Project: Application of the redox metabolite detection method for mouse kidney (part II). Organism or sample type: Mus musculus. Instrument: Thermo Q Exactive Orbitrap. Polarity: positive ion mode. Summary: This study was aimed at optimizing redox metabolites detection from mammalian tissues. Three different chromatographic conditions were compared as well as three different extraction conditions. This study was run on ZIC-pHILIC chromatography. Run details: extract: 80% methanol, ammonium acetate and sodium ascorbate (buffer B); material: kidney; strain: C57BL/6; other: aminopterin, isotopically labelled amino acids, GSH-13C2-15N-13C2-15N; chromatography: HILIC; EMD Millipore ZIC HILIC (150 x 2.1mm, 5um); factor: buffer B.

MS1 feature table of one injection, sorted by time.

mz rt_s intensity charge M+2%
531.137 591 1.3e5 - -
252.108 591 1.2e5 - -
432.041 591 1.2e5 - -
118.067 591 9.4e4 - -
86.096 591 8.8e4 - -
409.154 591 7.8e4 - -
232.986 591 7.6e4 - -
539.164 591 6.6e4 - -
123.117 591 6.1e4 - -
387.048 591 6.0e4 - -
278.269 591 6.0e4 - -
153.127 591 4.8e4 - -
116.034 593 4.1e5 - -
88.039 593 3.6e5 - -
178.009 593 3.4e5 - -
125.000 593 3.4e5 - -
139.055 593 2.7e5 - -
285.119 593 2.0e5 - -
488.395 593 1.7e5 - -
361.074 593 1.6e5 - -
228.037 593 1.3e5 - -
499.240 593 1.1e5 - -
822.560 593 1.1e5 - -
214.082 593 1.0e5 - -
389.121 593 1.0e5 - -
339.093 593 9.7e4 - -
136.105 593 8.6e4 - -
345.106 593 8.5e4 - -
157.080 593 7.1e4 - -
213.018 593 6.6e4 - -
223.096 593 5.8e4 - -
402.014 593 5.8e4 - -
317.149 593 5.1e4 - -
183.138 593 4.6e4 - -
192.032 593 4.3e4 - -
340.028 594 3.4e5 - -
389.240 594 2.7e5 - -
250.093 594 1.9e5 - -
274.090 594 1.5e5 - -
116.107 594 1.4e5 - -
74.024 594 1.3e5 - -
407.269 594 1.2e5 - -
214.059 594 1.2e5 - -
184.089 594 1.1e5 - -
212.212 594 9.9e4 - -
252.997 594 9.2e4 - -
199.991 594 7.1e4 - -
101.060 594 6.2e4 - -
164.092 594 5.0e4 - -
182.165 596 4.0e5 - -
271.103 596 3.6e5 - -
306.058 596 3.0e5 - -
400.051 596 2.2e5 - -
190.047 596 1.7e5 - -
215.114 596 9.4e4 - -
350.022 596 7.8e4 - -
116.071 596 7.4e4 - -
169.134 596 7.1e4 - -
344.005 596 6.4e4 - -
268.191 596 5.8e4 - -
117.102 596 5.8e4 - -
238.180 596 5.5e4 - -
306.129 596 5.3e4 - -
180.160 596 5.3e4 - -
177.055 596 5.2e4 - -
813.683 596 4.6e4 - -
98.984 597 3.8e5 - -
292.114 597 2.8e5 - -
314.096 597 1.3e5 - -
276.166 597 7.5e4 - -
611.103 597 7.5e4 - -
236.017 597 7.3e4 - -
131.118 597 5.6e4 - -
218.079 597 5.4e4 - -
145.170 597 4.7e4 - -
320.959 597 4.7e4 - -
329.182 597 4.0e4 - -
216.985 599 4.3e5 - -
333.140 599 3.7e5 - -
328.125 599 1.8e5 - -
355.074 599 1.6e5 - -
388.998 599 1.6e5 - -
157.134 599 1.4e5 - -
272.980 599 1.3e5 - -
184.086 599 1.2e5 - -
345.035 599 1.2e5 - -
622.033 599 1.1e5 - -
315.130 599 1.1e5 - -
367.016 599 9.8e4 - -
298.977 599 8.7e4 - -
377.056 599 8.4e4 - -
232.959 599 6.3e4 - -
340.268 599 6.1e4 - -
294.962 599 5.9e4 - -
399.235 599 5.8e4 - -
333.334 599 5.3e4 - -
185.165 599 5.2e4 - -
143.154 599 4.9e4 - -
73.065 599 4.7e4 - -
489.398 599 4.7e4 - -
